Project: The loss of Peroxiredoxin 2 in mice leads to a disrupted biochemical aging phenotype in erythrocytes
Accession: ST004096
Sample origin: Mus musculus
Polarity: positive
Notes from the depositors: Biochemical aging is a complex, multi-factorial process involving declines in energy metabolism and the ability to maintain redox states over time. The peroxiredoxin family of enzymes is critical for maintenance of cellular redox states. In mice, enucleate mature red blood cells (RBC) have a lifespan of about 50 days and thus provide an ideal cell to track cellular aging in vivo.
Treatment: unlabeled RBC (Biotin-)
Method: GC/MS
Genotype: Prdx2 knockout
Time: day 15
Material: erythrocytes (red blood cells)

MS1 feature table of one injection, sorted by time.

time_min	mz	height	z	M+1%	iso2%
7.08	99.1	8.6e4	-	-	-
7.08	281.1	1.0e5	-	-	-
7.10	68.8	1.4e5	-	-	-
7.10	96.1	2.6e5	-	-	-
7.10	56.1	2.0e5	-	-	-
7.10	296.2	1.5e5	-	-	-
7.10	95.4	1.0e5	-	-	-
7.10	98.1	1.0e5	-	-	-
7.10	55.2	9.0e4	-	-	-
7.11	110.2	8.4e4	-	-	-
7.11	71.1	8.1e4	-	-	-
7.11	292.2	1.3e5	-	-	-
7.11	57.2	7.6e4	-	-	-
7.11	72.1	2.1e5	-	-	-
7.11	217.6	1.5e5	-	-	-
7.11	101.1	1.4e5	-	-	-
7.11	291.2	1.4e5	-	-	-
7.11	132.1	7.8e4	-	-	-
7.11	85.3	6.4e4	-	-	-
7.12	100.0	1.1e5	-	-	-
7.12	58.2	6.4e4	-	-	-
7.13	119.9	8.6e4	-	-	-
7.14	193.2	7.0e4	-	-	-
7.16	131.0	9.8e4	-	-	-
7.17	281.2	8.6e4	-	-	-
7.18	209.2	9.4e4	-	-	-
7.18	76.3	8.6e4	-	-	-
7.18	146.2	6.6e4	-	-	-
7.18	59.1	6.4e4	-	-	-
7.18	192.1	7.0e4	-	-	-
7.18	191.1	7.7e4	-	-	-
7.18	148.3	7.4e4	-	-	-
7.20	149.2	7.0e4	-	-	-
7.20	116.0	6.8e4	-	-	-
7.20	86.2	7.2e4	-	-	-
7.22	72.6	2.3e5	-	-	-
7.22	149.2	6.7e4	-	-	-
7.23	209.1	1.0e5	-	-	-
7.23	50.4	7.7e4	-	-	-
7.23	96.1	6.3e4	-	-	-
7.25	282.2	7.9e4	-	-	-
7.26	68.7	7.5e4	-	-	-
7.26	76.1	6.5e4	-	-	-
7.26	112.1	1.5e5	-	-	-
7.28	193.1	6.8e4	-	-	-
7.28	58.2	9.2e4	-	-	-
7.28	133.1	6.4e4	-	-	-
7.29	149.1	7.5e4	-	-	-
7.29	146.1	7.5e4	-	-	-
7.29	373.2	6.4e4	1	41	-
7.30	192.2	7.1e4	-	-	-
7.32	72.5	1.8e5	-	-	-
7.33	77.0	1.6e5	-	-	-
7.33	114.2	9.4e4	-	-	-
7.33	269.1	1.2e5	-	-	-
7.34	72.0	1.0e5	-	-	-
7.34	120.1	7.2e4	1	15	-
7.35	146.4	8.4e4	-	-	-
7.35	209.1	8.4e4	-	-	-
7.36	193.0	7.9e4	-	-	-
7.36	191.0	6.6e4	-	-	-
7.36	86.2	9.6e4	-	-	-
7.37	66.2	6.7e4	-	-	-
7.38	149.1	6.4e4	-	-	-
7.39	281.1	9.1e4	-	-	-
7.40	244.2	1.0e5	-	-	-
7.41	96.3	6.5e4	-	-	-
7.41	125.1	1.3e5	-	-	-
7.42	192.3	7.7e4	-	-	-
7.42	74.2	1.2e5	-	-	-
7.42	72.2	1.0e5	-	-	-
7.42	148.2	9.8e4	-	-	-
7.42	149.1	7.5e4	-	-	-
7.43	206.2	7.3e4	-	-	-
7.45	205.8	6.8e4	-	-	-
7.46	208.2	1.4e5	-	-	-
7.46	174.2	7.6e4	-	-	-
7.50	59.1	6.7e4	-	-	-
7.50	241.1	1.4e5	-	-	-
7.50	191.2	1.3e5	-	-	-
7.50	120.1	6.9e4	-	-	-
7.51	148.2	1.1e5	-	-	-
7.51	71.8	6.5e4	-	-	-
7.51	95.7	7.1e4	-	-	-
7.52	280.9	9.5e4	-	-	-
7.52	206.6	1.2e5	-	-	-
7.54	72.2	7.7e4	-	-	-
7.54	191.2	6.3e4	-	-	-
7.54	69.1	1.1e5	-	-	-
7.58	281.2	1.0e5	-	-	-
7.62	86.2	7.1e4	-	-	-
7.65	132.9	8.0e4	-	-	-
7.65	252.2	1.2e5	-	-	-
7.66	145.9	9.9e4	-	-	-
7.66	133.3	7.1e4	-	-	-
7.67	146.3	1.2e5	-	-	-
7.67	188.3	1.1e5	-	-	-
7.67	76.5	9.2e4	-	-	-
7.67	230.3	2.2e5	1	14	6
7.67	66.3	7.2e4	-	-	-
7.67	206.2	6.9e4	-	-	-
7.67	128.4	6.3e4	-	-	-
7.68	72.1	1.2e5	-	-	-
7.68	103.0	7.0e4	-	-	-
7.68	163.1	1.9e5	1	15	10
7.68	149.1	6.6e4	-	-	-
7.69	133.3	8.0e4	-	-	-
7.70	146.7	2.2e5	-	-	-
7.71	72.6	1.8e5	-	-	-
7.71	282.4	9.6e4	-	-	-
7.72	133.1	8.4e4	-	-	-
7.74	192.1	7.1e4	-	-	-
7.75	124.1	9.8e4	-	-	-
7.75	70.1	8.4e4	-	-	-
7.75	58.1	1.5e5	-	-	-
7.75	86.2	7.5e4	-	-	-
7.76	341.0	1.1e5	-	-	-
7.76	326.7	6.6e4	-	-	-
7.76	282.2	1.5e5	-	-	-
7.76	149.0	7.9e4	-	-	-
7.76	415.2	7.5e4	1	37	-
7.77	327.1	9.6e4	-	-	-
7.77	283.2	8.1e4	-	-	-
7.77	69.0	1.2e5	-	-	-
7.79	209.0	1.0e5	-	-	-
7.80	281.3	1.1e5	-	-	-
7.81	71.1	6.5e4	-	-	-
7.81	265.1	2.6e5	-	-	-
7.81	251.2	8.3e4	-	-	-
7.82	150.1	2.1e5	-	-	-
7.82	66.2	9.5e4	-	-	-
7.82	59.1	9.4e4	-	-	-
7.82	58.2	7.3e4	-	-	-
7.82	146.1	1.8e5	-	-	-
7.82	177.2	1.7e5	1	11	21
7.82	131.1	1.3e5	-	-	-
7.82	76.1	1.0e5	-	-	-
7.82	145.3	8.7e4	-	-	-
7.82	96.2	8.6e4	-	-	-
7.82	86.2	7.8e4	-	-	-
7.82	52.2	7.0e4	-	-	-
7.83	120.1	6.8e4	-	-	-
7.83	104.1	2.0e5	-	-	-
7.83	189.1	1.2e5	-	-	-
7.83	68.7	1.1e5	-	-	-
7.83	89.0	1.0e5	-	-	-
7.83	117.1	9.0e4	-	-	-
7.84	191.2	2.8e5	1	16	-
7.84	133.2	2.6e5	-	-	-
7.84	78.1	2.3e5	-	-	-
7.84	89.8	2.2e5	-	-	-
7.84	285.1	1.8e5	1	26	20
7.84	51.2	1.5e5	-	-	-
7.84	55.0	1.4e5	-	-	-
7.84	69.1	1.3e5	-	-	-
7.84	369.2	1.2e5	-	-	-
7.84	119.1	1.2e5	-	-	-
7.84	280.1	1.1e5	-	-	-
7.84	103.1	1.1e5	-	-	-
7.84	79.2	9.6e4	-	-	-
7.84	209.1	9.5e4	-	-	-
7.84	266.2	8.8e4	-	-	-
7.84	484.3	8.7e4	-	-	-
7.84	267.1	8.7e4	-	-	-
7.84	134.1	8.4e4	-	-	-
7.84	106.2	8.3e4	-	-	-
7.84	115.0	8.2e4	-	-	-
7.84	116.6	7.8e4	-	-	-
7.84	269.1	6.9e4	-	-	-
7.84	132.3	6.9e4	-	-	-
7.84	308.4	6.8e4	-	-	-
7.84	168.1	1.8e5	1	16	23
7.84	55.2	1.7e5	-	-	-
7.84	221.1	1.2e5	-	-	-
7.84	70.2	1.0e5	-	-	-
7.84	353.2	9.3e4	-	-	-
7.84	56.1	9.2e4	-	-	-
7.84	71.5	8.8e4	-	-	-
7.84	341.0	8.0e4	-	-	-
7.84	370.3	7.9e4	-	-	-
7.84	192.1	7.1e4	-	-	-
7.84	72.1	2.2e5	-	-	-
7.84	307.9	1.0e5	-	-	-
7.87	170.1	1.3e5	-	-	-
7.87	170.3	1.1e5	-	-	-
7.87	96.2	9.1e4	-	-	-
7.88	265.2	7.1e4	-	-	-
7.88	131.0	6.8e4	-	-	-
7.89	233.2	1.8e5	1	12	-
7.89	133.0	1.4e5	-	-	-
7.89	189.2	1.2e5	-	-	-
7.89	190.2	7.7e4	-	-	-
7.89	179.2	7.3e4	-	-	-
7.89	245.1	7.1e4	1	28	-
7.89	193.1	6.6e4	-	-	-
7.89	148.2	2.2e5	-	-	-
7.89	191.2	1.8e5	-	-	-
7.89	59.1	8.2e4	-	-	-
7.89	55.1	8.0e4	-	-	-
7.89	221.2	7.0e4	-	-	-
7.89	117.0	6.4e4	-	-	-
7.89	133.2	7.5e4	-	-	-
7.92	58.2	7.5e4	-	-	-
7.94	76.1	8.3e4	-	-	-
7.95	120.1	6.6e4	-	-	-
7.99	68.8	8.4e4	-	-	-
8.00	209.1	9.6e4	-	-	-
8.01	206.3	6.9e4	-	-	-
8.01	131.0	7.2e4	-	-	-
8.01	115.0	7.4e4	-	-	-
8.01	193.2	7.3e4	-	-	-
8.01	52.1	6.5e4	-	-	-
8.02	76.0	6.8e4	-	-	-
8.04	68.8	7.0e4	-	-	-
8.04	66.0	7.7e4	-	-	-
8.05	75.2	1.5e5	-	-	-
8.05	280.6	8.8e4	-	-	-
8.06	191.1	7.8e4	-	-	-
8.08	194.5	1.9e5	-	-	-
8.08	72.0	1.3e5	-	-	-
8.08	180.2	1.8e5	1	19	-
8.08	208.1	1.4e5	-	-	-
8.08	133.2	1.2e5	-	-	-
8.08	271.1	1.2e5	1	24	-
8.08	145.9	1.1e5	-	-	-
8.08	191.8	8.8e4	-	-	-
8.08	104.1	8.6e4	-	-	-
8.08	78.1	7.5e4	-	-	-
8.08	71.2	7.0e4	-	-	-
8.08	298.2	6.7e4	-	-	-
8.08	177.9	6.6e4	-	-	-
8.08	117.2	6.4e4	-	-	-
8.09	76.2	1.4e5	-	-	-
8.09	59.1	1.3e5	-	-	-
8.09	192.7	1.3e5	-	-	-
8.09	103.1	1.2e5	-	-	-
8.09	160.1	7.0e4	-	-	-
8.09	58.2	6.8e4	-	-	-
8.10	281.1	9.9e4	-	-	-
8.10	206.4	1.4e5	-	-	-
8.11	96.2	6.4e4	-	-	-
8.12	217.5	2.0e5	-	-	-
8.12	203.2	1.3e5	-	-	-
8.12	306.1	1.2e5	-	-	-
8.12	172.2	6.9e4	-	-	-
8.12	201.6	6.8e4	-	-	-
8.12	190.2	6.8e4	-	-	-
8.12	190.8	6.5e4	-	-	-
8.12	130.4	6.4e4	-	-	-
8.13	230.7	2.3e5	-	-	-
8.13	117.1	2.3e5	-	-	-
8.13	133.1	1.9e5	-	-	-
8.13	216.0	1.9e5	-	-	-
8.13	129.9	1.5e5	-	-	-
8.13	101.1	1.4e5	-	-	-
8.13	70.1	1.3e5	-	-	-
8.13	132.1	1.2e5	-	-	-
8.13	292.1	1.1e5	-	-	-
8.13	142.0	1.1e5	-	-	-
8.13	189.2	9.7e4	-	-	-
8.13	204.1	8.7e4	-	-	-
8.13	102.1	8.2e4	-	-	-
8.13	174.1	7.1e4	-	-	-
8.13	99.1	6.7e4	-	-	-
8.13	71.6	2.3e5	-	-	-
8.13	149.1	1.8e5	1	13	-
8.13	127.9	8.2e4	-	-	-
8.13	216.4	8.2e4	-	-	-
8.13	119.1	7.1e4	-	-	-
8.14	176.1	1.2e5	-	-	-
8.14	96.1	6.6e4	-	-	-
8.15	132.6	7.7e4	-	-	-
8.15	213.9	6.9e4	-	-	-
8.15	146.3	2.0e5	-	-	-
8.15	69.1	1.0e5	-	-	-
8.15	71.1	8.3e4	-	-	-
8.15	192.3	6.6e4	-	-	-
8.15	228.2	6.3e4	-	-	-
8.16	148.1	2.8e5	-	-	-
8.16	154.1	2.0e5	-	-	-
8.16	58.0	1.9e5	-	-	-
8.16	133.2	1.3e5	-	-	-
8.16	131.0	1.1e5	-	-	-
8.16	121.7	9.5e4	-	-	-
8.16	57.0	7.9e4	-	-	-
8.16	140.1	7.5e4	-	-	-
8.16	112.1	7.3e4	-	-	-
8.16	229.1	7.1e4	-	-	-
8.16	61.1	6.8e4	-	-	-
8.16	117.1	6.3e4	-	-	-
8.16	59.1	1.8e5	-	-	-
8.16	55.2	1.1e5	-	-	-
8.16	76.1	8.9e4	-	-	-
8.16	86.1	7.8e4	-	-	-
8.16	214.3	7.6e4	-	-	-
8.16	84.0	7.0e4	-	-	-
8.16	68.2	7.0e4	-	-	-
8.16	115.0	6.3e4	-	-	-
8.16	99.2	6.3e4	-	-	-
8.16	70.1	1.2e5	-	-	-
8.16	66.1	8.0e4	-	-	-
8.16	52.1	7.8e4	-	-	-
8.17	206.2	8.1e4	-	-	-
8.19	209.1	7.7e4	-	-	-
8.23	314.1	2.3e5	1	30	21
8.23	171.2	7.7e4	-	-	-
8.23	100.2	6.3e4	-	-	-
8.24	206.6	1.6e5	-	-	-
8.24	149.1	6.6e4	-	-	-
8.24	193.1	6.4e4	-	-	-
8.24	447.2	8.6e4	1	39	-
8.26	69.1	1.0e5	-	-	-
8.26	191.2	9.1e4	-	-	-
8.28	74.1	7.0e4	-	-	-
8.28	205.4	7.0e4	-	-	-
8.29	281.2	1.0e5	-	-	-
8.29	206.3	7.3e4	-	-	-
8.30	221.2	1.1e5	-	-	-
8.30	263.3	2.2e5	1	16	-
8.31	209.2	8.8e4	-	-	-
8.31	69.1	7.5e4	-	-	-
8.36	58.1	6.6e4	-	-	-
8.37	191.2	7.2e4	-	-	-
8.39	146.4	1.1e5	-	-	-
8.39	143.1	1.0e5	-	-	-
8.39	116.3	6.3e4	-	-	-
8.40	100.1	1.4e5	1	9	-
8.40	72.2	8.2e4	-	-	-
8.41	149.1	8.7e4	-	-	-
8.41	193.1	6.5e4	-	-	-
8.41	86.1	9.6e4	-	-	-
8.41	185.2	6.3e4	-	-	-
8.45	74.4	7.5e4	-	-	-
8.50	281.1	1.3e5	-	-	-
8.50	77.3	8.0e4	-	-	-
8.51	96.1	6.7e4	-	-	-
8.52	133.3	8.6e4	-	-	-
8.52	129.1	6.7e4	-	-	-
8.52	146.2	9.2e4	-	-	-
8.53	299.1	1.3e5	-	-	-
8.53	59.1	7.9e4	-	-	-
8.53	115.2	1.4e5	-	-	-
8.53	132.9	8.1e4	-	-	-
8.53	116.1	8.9e4	-	-	-
8.54	191.1	6.3e4	-	-	-
8.58	58.2	1.0e5	-	-	-
8.58	84.0	9.0e4	-	-	-
8.58	72.2	8.5e4	-	-	-
8.59	206.4	9.5e4	-	-	-
8.59	86.2	7.1e4	-	-	-
8.61	146.4	9.2e4	-	-	-
8.61	59.1	6.6e4	-	-	-
8.62	191.1	8.3e4	-	-	-
8.63	206.5	1.1e5	-	-	-
8.63	69.0	1.1e5	-	-	-
8.64	76.7	7.8e4	-	-	-
8.67	206.7	1.9e5	-	-	-
8.67	221.1	6.3e4	-	-	-
8.68	132.8	1.0e5	-	-	-
8.68	209.1	9.0e4	-	-	-
8.70	148.3	7.6e4	-	-	-
8.70	66.1	6.5e4	-	-	-
8.70	211.1	1.1e5	-	-	-
8.70	198.2	6.6e4	-	-	-
8.70	212.2	1.2e5	-	-	-
8.71	206.6	1.2e5	-	-	-
8.75	281.1	1.1e5	-	-	-
8.76	205.1	6.7e4	-	-	-
8.76	221.2	6.4e4	-	-	-
8.77	355.2	8.5e4	-	-	-
8.77	267.2	8.5e4	-	-	-
8.77	191.1	7.8e4	-	-	-
8.77	220.9	6.6e4	-	-	-
8.77	72.3	1.0e5	-	-	-
8.77	209.2	6.3e4	-	-	-
8.80	131.1	1.4e5	-	-	-
8.80	76.2	6.3e4	-	-	-
8.80	143.1	2.8e5	-	-	-
8.80	74.1	2.5e5	-	-	-
8.80	102.1	1.5e5	-	-	-
8.80	144.1	1.2e5	-	-	-
8.80	115.1	1.1e5	-	-	-
8.80	100.1	1.1e5	-	-	-
8.80	117.1	1.1e5	-	-	-
8.80	69.0	1.0e5	-	-	-
8.80	348.4	9.7e4	-	-	-
8.80	216.3	9.5e4	-	-	-
8.80	59.1	8.8e4	-	-	-
8.80	66.0	8.2e4	-	-	-
8.80	140.1	7.5e4	-	-	-
8.80	114.2	7.4e4	-	-	-
8.81	162.2	9.0e4	-	-	-
8.83	218.2	1.7e5	-	-	-
8.83	77.1	1.4e5	-	-	-
8.83	158.1	1.2e5	-	-	-
8.83	130.2	9.8e4	-	-	-
8.83	349.2	7.9e4	-	-	-
8.83	145.4	7.6e4	-	-	-
8.83	230.1	2.7e5	1	19	20
8.83	84.1	2.0e5	-	-	-
